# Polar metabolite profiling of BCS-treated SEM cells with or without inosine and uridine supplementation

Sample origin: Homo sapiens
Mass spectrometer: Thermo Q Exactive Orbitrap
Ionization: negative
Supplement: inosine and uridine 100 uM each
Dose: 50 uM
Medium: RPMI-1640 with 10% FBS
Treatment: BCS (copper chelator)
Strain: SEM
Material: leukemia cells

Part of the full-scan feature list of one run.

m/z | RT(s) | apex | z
214.146 | 90 | 3.7e4 | -
167.000 | 90 | 2.3e4 | -
694.960 | 90 | 2.3e4 | -
99.045 | 90 | 1.9e4 | -
139.011 | 91 | 3.0e4 | -
302.928 | 91 | 2.4e4 | -
229.145 | 91 | 2.3e4 | -
228.014 | 91 | 2.1e4 | -
152.048 | 93 | 4.2e4 | -
134.037 | 93 | 3.8e4 | -
110.037 | 93 | 3.7e4 | -
213.150 | 93 | 3.6e4 | -
147.021 | 93 | 3.2e4 | -
167.059 | 93 | 2.7e4 | -
112.017 | 93 | 2.4e4 | -
161.047 | 93 | 2.4e4 | -
72.009 | 93 | 2.1e4 | -
242.221 | 93 | 2.1e4 | -
173.083 | 94 | 3.4e4 | -
151.052 | 94 | 2.7e4 | -
214.072 | 94 | 2.5e4 | -
139.977 | 94 | 2.4e4 | -
117.057 | 94 | 2.0e4 | -
124.005 | 95 | 4.1e4 | -
237.077 | 96 | 2.8e4 | -
211.098 | 96 | 2.6e4 | -
328.184 | 96 | 2.2e4 | -
164.985 | 97 | 2.5e4 | -
139.011 | 97 | 2.3e4 | -
295.137 | 97 | 2.3e4 | -
337.311 | 99 | 2.7e4 | -
211.207 | 99 | 2.1e4 | -
790.941 | 101 | 5.5e4 | -
112.000 | 101 | 2.6e4 | -
141.022 | 102 | 4.1e4 | -
217.977 | 102 | 3.3e4 | -
251.096 | 102 | 2.5e4 | -
707.143 | 103 | 1.0e5 | -
241.145 | 103 | 3.5e4 | -
868.527 | 105 | 9.8e4 | 1
907.536 | 105 | 9.7e4 | -
325.166 | 105 | 8.1e4 | -
332.174 | 106 | 2.5e5 | -
843.523 | 106 | 5.9e4 | -
835.536 | 107 | 4.0e5 | -
393.769 | 107 | 2.3e5 | -
473.282 | 107 | 1.7e5 | -
818.972 | 107 | 1.5e5 | -
821.535 | 107 | 1.3e5 | -
228.161 | 107 | 9.4e4 | -
871.544 | 107 | 8.3e4 | -
654.304 | 108 | 1.1e6 | 1
748.531 | 108 | 5.2e5 | 1
484.305 | 108 | 4.8e5 | -
865.508 | 108 | 3.7e5 | 1
889.579 | 108 | 2.0e5 | -
819.522 | 109 | 3.3e5 | -
909.553 | 109 | 2.7e5 | -
811.536 | 109 | 2.0e5 | -
764.528 | 112 | 1.0e6 | -
847.596 | 112 | 1.0e6 | -
844.575 | 112 | 7.2e5 | -
868.575 | 112 | 7.2e5 | 1
744.557 | 112 | 5.6e5 | -
309.174 | 112 | 3.9e5 | -
857.524 | 112 | 3.7e5 | -
717.185 | 112 | 2.8e5 | -
822.582 | 112 | 2.7e5 | -
281.248 | 113 | 6.9e5 | -
812.548 | 113 | 5.5e5 | -
819.562 | 113 | 4.4e5 | -
837.554 | 113 | 4.2e5 | -
94.226 | 114 | 9.2e5 | -
834.532 | 114 | 7.0e5 | -
279.160 | 114 | 6.6e5 | -
690.158 | 114 | 6.4e5 | -
241.218 | 114 | 5.1e5 | -
108.004 | 114 | 5.0e5 | -
268.983 | 114 | 4.5e5 | -
751.552 | 114 | 3.9e5 | -
776.558 | 114 | 3.9e5 | -
316.010 | 114 | 3.2e5 | -
792.543 | 115 | 9.0e5 | 1
312.172 | 115 | 8.4e5 | -
870.590 | 115 | 7.3e5 | -
849.611 | 115 | 5.2e5 | -
248.080 | 116 | 1.4e6 | -
297.153 | 116 | 1.2e6 | 1
760.518 | 116 | 8.6e5 | -
154.986 | 116 | 7.2e5 | -
786.533 | 116 | 6.7e5 | 1
378.960 | 116 | 6.5e5 | -
810.532 | 116 | 5.5e5 | -
106.996 | 116 | 4.6e5 | -
864.576 | 116 | 3.9e5 | -
154.964 | 116 | 3.8e5 | -
838.565 | 116 | 3.7e5 | -
98.398 | 116 | 3.1e5 | -
821.578 | 117 | 1.2e6 | -
735.174 | 117 | 1.2e6 | -
153.992 | 117 | 1.1e6 | -
689.154 | 117 | 1.0e6 | -
836.549 | 117 | 7.5e5 | -
257.239 | 117 | 5.0e5 | -
749.192 | 118 | 1.5e6 | -
410.978 | 118 | 1.1e6 | -
742.542 | 118 | 1.1e6 | -
423.043 | 118 | 9.2e5 | -
721.158 | 118 | 6.1e5 | -
379.060 | 118 | 5.6e5 | -
862.559 | 118 | 5.1e5 | -
184.961 | 118 | 3.6e5 | -
94.226 | 120 | 1.4e6 | -
422.765 | 120 | 1.4e6 | -
763.564 | 120 | 1.2e6 | -
363.978 | 120 | 7.8e5 | -
135.987 | 120 | 7.0e5 | -
722.516 | 120 | 6.7e5 | -
269.212 | 120 | 4.6e5 | -
94.113 | 121 | 1.5e6 | -
105.752 | 121 | 1.5e6 | -
124.000 | 121 | 1.4e6 | -
94.753 | 121 | 1.3e6 | -
382.998 | 121 | 1.3e6 | -
848.606 | 121 | 1.2e6 | -
108.004 | 121 | 1.1e6 | -
750.549 | 121 | 1.0e6 | -
863.569 | 121 | 8.2e5 | -
375.249 | 121 | 7.0e5 | -
340.203 | 121 | 6.6e5 | -
197.981 | 121 | 6.6e5 | -
106.996 | 121 | 6.1e5 | -
229.986 | 121 | 6.1e5 | -
94.336 | 121 | 5.3e5 | -
154.982 | 121 | 3.6e5 | -
122.992 | 122 | 1.5e6 | -
290.990 | 122 | 1.4e6 | -
426.987 | 122 | 1.2e6 | -
185.970 | 122 | 1.1e6 | -
767.547 | 122 | 8.9e5 | -
289.024 | 122 | 8.3e5 | -
834.987 | 122 | 8.3e5 | -
506.978 | 122 | 7.7e5 | -
763.208 | 122 | 7.6e5 | -
288.016 | 122 | 6.9e5 | -
94.335 | 122 | 4.5e5 | -
248.582 | 122 | 4.3e5 | -
257.989 | 123 | 1.4e6 | -
179.018 | 123 | 1.3e6 | -
337.013 | 123 | 1.2e6 | -
818.559 | 123 | 1.2e6 | -
878.976 | 123 | 9.9e5 | -
547.962 | 123 | 9.5e5 | -
150.016 | 123 | 9.4e5 | -
266.032 | 123 | 9.1e5 | -
422.949 | 123 | 8.0e5 | -
269.248 | 123 | 7.3e5 | -
227.998 | 123 | 6.1e5 | -
164.019 | 123 | 5.8e5 | -
226.108 | 123 | 5.2e5 | -
94.995 | 123 | 5.1e5 | -
736.178 | 123 | 5.0e5 | -
94.337 | 123 | 4.0e5 | -
379.205 | 124 | 1.6e6 | -
334.001 | 124 | 1.2e6 | -
350.014 | 124 | 1.2e6 | -
229.017 | 124 | 9.5e5 | -
379.053 | 124 | 7.4e5 | -
750.196 | 124 | 7.4e5 | -
378.817 | 124 | 7.4e5 | -
747.520 | 124 | 6.5e5 | -
230.995 | 124 | 5.9e5 | -
373.991 | 124 | 5.1e5 | -
309.173 | 124 | 3.6e5 | -
210.041 | 125 | 1.2e6 | -
316.010 | 125 | 6.3e5 | -
171.140 | 126 | 1.3e6 | -
251.096 | 126 | 1.1e6 | -
108.004 | 126 | 9.9e5 | -
498.289 | 126 | 7.9e5 | -
225.011 | 126 | 5.9e5 | -
169.009 | 126 | 4.8e5 | -
143.109 | 128 | 1.6e6 | -
682.014 | 128 | 8.3e5 | -
836.549 | 128 | 5.2e5 | -
675.103 | 128 | 3.9e5 | -
225.927 | 128 | 3.8e5 | -
423.225 | 129 | 1.1e6 | -
379.200 | 129 | 1.1e6 | -
350.015 | 129 | 8.5e5 | -
379.046 | 129 | 6.6e5 | -
227.017 | 129 | 5.9e5 | -
764.567 | 129 | 5.7e5 | -
221.082 | 129 | 5.1e5 | -
277.991 | 129 | 4.9e5 | -
485.992 | 129 | 4.4e5 | -
241.218 | 129 | 4.2e5 | -
185.119 | 129 | 4.1e5 | -
416.947 | 129 | 3.6e5 | -
154.048 | 129 | 2.9e5 | -
153.993 | 130 | 9.1e5 | -
289.102 | 130 | 4.7e5 | -
321.002 | 130 | 4.6e5 | -
153.994 | 130 | 4.2e5 | -
201.114 | 130 | 3.7e5 | -
154.995 | 130 | 2.9e5 | -
205.160 | 131 | 9.4e5 | -
279.160 | 131 | 4.8e5 | -
844.576 | 131 | 3.4e5 | -
284.260 | 131 | 3.0e5 | -
254.698 | 132 | 6.9e5 | -
765.532 | 132 | 3.4e5 | -
276.011 | 133 | 5.0e5 | -
336.327 | 133 | 4.8e5 | -
448.306 | 133 | 4.3e5 | -
629.341 | 133 | 3.7e5 | -
129.093 | 135 | 1.3e6 | -
171.104 | 135 | 1.2e6 | -
673.367 | 135 | 6.2e5 | -
89.024 | 135 | 4.2e5 | -
269.131 | 135 | 2.7e5 | -
80.965 | 136 | 1.4e6 | -
212.076 | 136 | 1.3e6 | -
163.078 | 136 | 2.9e5 | -
214.145 | 137 | 1.5e6 | -
256.156 | 137 | 4.1e5 | -
165.042 | 137 | 4.1e5 | -
241.085 | 137 | 3.8e5 | -
213.023 | 137 | 2.2e5 | -
241.145 | 138 | 7.4e5 | -
121.078 | 138 | 4.9e5 | -
243.160 | 138 | 4.9e5 | -
258.171 | 138 | 4.8e5 | -
226.182 | 138 | 4.3e5 | -
157.088 | 138 | 3.3e5 | -
183.103 | 138 | 3.1e5 | -
195.031 | 138 | 2.6e5 | -
187.099 | 138 | 2.2e5 | -
217.043 | 138 | 1.9e5 | -
105.020 | 138 | 1.8e5 | -
894.589 | 138 | 1.8e5 | -
115.078 | 139 | 1.4e6 | -
173.119 | 139 | 5.3e5 | -
108.004 | 139 | 3.3e5 | -
332.993 | 139 | 2.3e5 | -
294.179 | 139 | 1.5e5 | -
225.150 | 139 | 1.1e5 | -
750.195 | 140 | 2.1e5 | -
861.618 | 140 | 2.1e5 | -
270.208 | 140 | 1.2e5 | -
125.989 | 141 | 9.2e5 | -
260.034 | 141 | 4.0e5 | -
202.109 | 141 | 2.6e5 | -
166.016 | 141 | 2.6e5 | -
200.003 | 141 | 2.2e5 | -
306.969 | 141 | 2.0e5 | -
153.093 | 141 | 1.5e5 | -
71.890 | 141 | 1.3e5 | -
133.014 | 141 | 9.7e4 | -
277.029 | 143 | 1.2e6 | 1
661.056 | 143 | 6.5e5 | -
560.993 | 143 | 3.8e5 | -
200.130 | 143 | 3.6e5 | -
207.013 | 143 | 3.2e5 | -
169.009 | 143 | 3.0e5 | -
165.068 | 143 | 2.5e5 | -
237.052 | 143 | 2.3e5 | -
153.024 | 143 | 2.3e5 | -
379.053 | 143 | 1.7e5 | -
187.008 | 143 | 1.5e5 | -
192.013 | 144 | 1.6e6 | -
199.976 | 144 | 1.4e6 | 1
279.992 | 144 | 7.2e5 | -
206.005 | 144 | 5.9e5 | -
127.986 | 144 | 5.4e5 | -
141.984 | 144 | 5.1e5 | -
503.980 | 144 | 4.1e5 | -
126.997 | 144 | 4.0e5 | -
185.083 | 144 | 3.1e5 | -
87.009 | 144 | 2.4e5 | -
112.005 | 144 | 1.3e5 | -
161.037 | 145 | 1.3e6 | -
519.068 | 145 | 8.1e5 | 1
438.991 | 145 | 6.9e5 | -
245.971 | 145 | 5.1e5 | -
166.055 | 145 | 4.0e5 | -
176.036 | 145 | 3.1e5 | -
121.042 | 145 | 2.7e5 | -
143.981 | 145 | 2.2e5 | -
184.980 | 145 | 2.1e5 | -
625.978 | 145 | 2.0e5 | -
149.037 | 145 | 2.0e5 | -
213.079 | 145 | 1.4e5 | -
135.031 | 146 | 1.1e6 | -
260.028 | 146 | 9.7e5 | 2
192.068 | 146 | 5.6e5 | -
623.981 | 146 | 4.0e5 | -
109.042 | 146 | 1.7e5 | -
165.020 | 146 | 1.7e5 | -
199.008 | 147 | 8.6e5 | -
143.073 | 147 | 2.5e5 | -
96.977 | 147 | 1.6e5 | -
850.614 | 147 | 1.4e5 | -
212.974 | 147 | 1.1e5 | -
883.539 | 148 | 1.4e6 | 1
863.570 | 148 | 1.1e6 | -
861.555 | 148 | 9.2e5 | -
748.530 | 148 | 8.0e5 | 1
810.533 | 148 | 7.3e5 | -
786.533 | 148 | 7.0e5 | -
760.519 | 148 | 6.5e5 | -
751.552 | 148 | 5.4e5 | 1
812.547 | 148 | 5.2e5 | -
768.555 | 148 | 3.5e5 | -
716.527 | 148 | 3.1e5 | -
774.544 | 148 | 3.1e5 | -
723.519 | 148 | 3.0e5 | -
187.062 | 148 | 2.5e5 | -
746.514 | 148 | 2.0e5 | -
96.960 | 148 | 1.9e5 | -
322.981 | 148 | 1.7e5 | -
178.997 | 148 | 1.6e5 | -
98.967 | 148 | 1.4e5 | -
197.083 | 149 | 2.1e5 | -
131.073 | 149 | 1.9e5 | -
313.165 | 149 | 1.6e5 | -
288.016 | 149 | 1.5e5 | -
244.017 | 149 | 1.4e5 | -
94.336 | 149 | 1.3e5 | -
121.078 | 149 | 1.1e5 | -
248.973 | 149 | 1.1e5 | -
137.026 | 151 | 4.5e5 | -
871.594 | 151 | 2.7e5 | -
211.098 | 151 | 2.5e5 | -
191.021 | 151 | 2.2e5 | -
159.104 | 151 | 1.7e5 | -
421.038 | 151 | 1.6e5 | -
88.004 | 151 | 1.4e5 | -
261.996 | 151 | 1.3e5 | -
213.964 | 152 | 3.1e5 | -
536.095 | 152 | 2.2e5 | -
74.025 | 152 | 1.8e5 | -
156.997 | 152 | 1.3e5 | -
168.013 | 152 | 9.9e4 | -
153.993 | 153 | 3.2e5 | -
95.980 | 153 | 3.1e5 | -
153.994 | 153 | 1.5e5 | -
736.178 | 153 | 1.3e5 | -
135.031 | 154 | 1.0e6 | -
381.981 | 154 | 7.3e5 | -
171.067 | 154 | 2.5e5 | -
137.037 | 154 | 2.2e5 | -
93.035 | 154 | 1.9e5 | -
190.055 | 155 | 6.5e5 | -
151.041 | 155 | 3.9e5 | -
139.024 | 155 | 1.4e5 | -
230.995 | 155 | 1.3e5 | -
96.009 | 155 | 1.2e5 | -
184.992 | 155 | 1.2e5 | -
186.114 | 156 | 7.8e5 | -
122.992 | 156 | 4.9e5 | -
172.992 | 156 | 4.8e5 | -
149.999 | 156 | 4.6e5 | -
101.061 | 156 | 2.6e5 | -
279.160 | 156 | 1.5e5 | -
71.889 | 156 | 1.5e5 | -
85.029 | 156 | 1.5e5 | -
72.001 | 156 | 7.1e4 | -
127.005 | 158 | 2.6e5 | -
115.041 | 158 | 2.2e5 | -
426.952 | 158 | 1.4e5 | -
158.128 | 158 | 1.3e5 | -
180.989 | 159 | 5.9e5 | -
170.002 | 159 | 4.9e5 | -
94.226 | 159 | 3.6e5 | -
833.990 | 159 | 3.1e5 | -
378.808 | 159 | 3.0e5 | -
71.890 | 159 | 2.4e5 | -
105.020 | 159 | 1.8e5 | -
172.000 | 159 | 1.7e5 | -
223.986 | 159 | 1.6e5 | -
94.995 | 159 | 1.4e5 | -
225.011 | 159 | 1.4e5 | -
148.998 | 159 | 9.4e4 | -
364.990 | 160 | 1.6e6 | -
422.765 | 160 | 3.5e5 | -
422.949 | 160 | 2.5e5 | -
100.986 | 160 | 2.2e5 | -
182.029 | 160 | 1.6e5 | -
178.052 | 160 | 1.5e5 | -
127.078 | 160 | 1.3e5 | -
298.156 | 160 | 1.2e5 | -
530.035 | 160 | 1.1e5 | -
158.083 | 160 | 1.1e5 | -
397.948 | 161 | 4.3e5 | -
228.023 | 161 | 4.0e5 | -
378.814 | 161 | 3.5e5 | -
379.206 | 161 | 2.8e5 | -
227.017 | 161 | 2.7e5 | -
350.015 | 161 | 2.6e5 | -
